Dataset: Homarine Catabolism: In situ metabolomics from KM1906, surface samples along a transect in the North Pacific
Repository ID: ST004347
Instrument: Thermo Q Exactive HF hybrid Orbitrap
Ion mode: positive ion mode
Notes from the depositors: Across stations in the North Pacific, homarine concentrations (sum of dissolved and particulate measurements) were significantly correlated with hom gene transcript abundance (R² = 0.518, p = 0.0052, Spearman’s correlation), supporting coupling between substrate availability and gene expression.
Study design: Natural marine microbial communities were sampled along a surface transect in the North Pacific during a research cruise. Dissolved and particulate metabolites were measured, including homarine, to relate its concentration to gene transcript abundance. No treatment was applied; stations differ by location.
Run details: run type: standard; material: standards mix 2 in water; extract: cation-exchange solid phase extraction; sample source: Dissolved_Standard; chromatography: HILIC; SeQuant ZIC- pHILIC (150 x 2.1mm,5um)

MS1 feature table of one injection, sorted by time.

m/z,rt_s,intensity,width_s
108.081,146,4.5e4,30
143.155,146,4.4e4,39
141.091,146,3.8e4,9
99.092,146,3.7e4,42
237.912,147,1.4e5,38
147.984,147,7.6e4,42
362.017,147,5.1e4,13
158.081,147,4.6e4,28
296.765,148,6.8e4,15
89.071,148,5.0e4,5
73.066,148,3.7e4,7
336.327,149,8.9e4,62
212.165,149,5.8e4,19
191.111,149,5.4e4,18
121.967,150,7.4e4,25
115.965,150,5.8e4,16
171.138,150,5.3e4,52
305.092,150,4.9e4,22
60.058,150,4.1e4,6
103.087,150,4.0e4,26
226.054,150,3.5e4,5
216.095,150,3.4e4,8
380.079,151,4.0e4,10
286.213,151,3.6e4,7
719.207,152,8.2e4,16
401.075,152,4.8e4,11
208.170,152,4.2e4,8
332.186,152,3.4e4,27
83.050,152,3.2e4,21
89.060,153,5.5e4,5
215.143,153,4.9e4,26
166.966,153,4.0e4,8
167.107,153,3.8e4,38
480.170,154,1.0e5,6
772.387,154,3.8e4,24
122.060,154,3.4e4,20
117.066,154,2.8e4,8
256.264,155,8.5e4,126
467.175,155,5.1e4,14
234.186,155,4.4e4,45
164.082,155,6.9e4,20
157.097,155,5.3e4,22
357.968,155,4.5e4,21
215.088,155,4.1e4,6
117.103,155,3.0e4,21
123.916,155,2.5e4,8
314.992,157,7.8e4,27
207.137,157,6.9e4,10
491.175,157,5.8e4,22
195.088,157,4.3e4,28
292.014,157,3.8e4,41
71.050,157,3.3e4,27
168.991,157,1.5e5,32
84.081,157,3.6e4,26
106.053,158,4.3e4,35
286.071,158,3.2e4,26
126.055,158,3.0e4,8
186.222,158,2.8e4,4
124.053,159,1.4e5,19
373.036,159,4.9e4,17
209.154,159,4.2e4,42
159.031,159,3.9e4,26
182.191,159,3.9e4,31
213.160,159,3.1e4,5
109.077,159,2.8e4,15
357.060,159,2.8e4,12
110.072,159,2.8e4,26
77.039,159,2.6e4,13
384.220,160,1.3e5,15
680.481,160,5.5e4,32
89.080,160,4.7e4,18
324.217,160,4.2e4,8
93.045,160,3.5e4,19
330.264,160,3.4e4,6
192.067,160,3.2e4,11
112.096,160,3.2e4,28
191.164,160,3.0e4,22
203.184,160,2.9e4,8
122.027,161,1.8e5,28
371.327,161,5.0e4,25
210.017,161,4.9e4,27
245.195,161,4.5e4,8
198.149,161,3.7e4,14
709.517,161,3.2e4,17
125.096,161,2.8e4,10
257.153,162,3.9e4,38
401.075,162,3.7e4,11
216.095,162,3.4e4,16
216.123,162,3.1e4,25
219.048,162,3.0e4,19
338.069,163,5.1e4,26
140.107,163,4.8e4,30
195.084,163,3.8e4,23
314.147,163,3.5e4,26
113.060,163,3.0e4,22
170.154,163,2.9e4,6
81.071,163,2.9e4,7
150.113,163,2.6e4,6
107.061,163,2.5e4,10
259.148,164,1.1e5,54
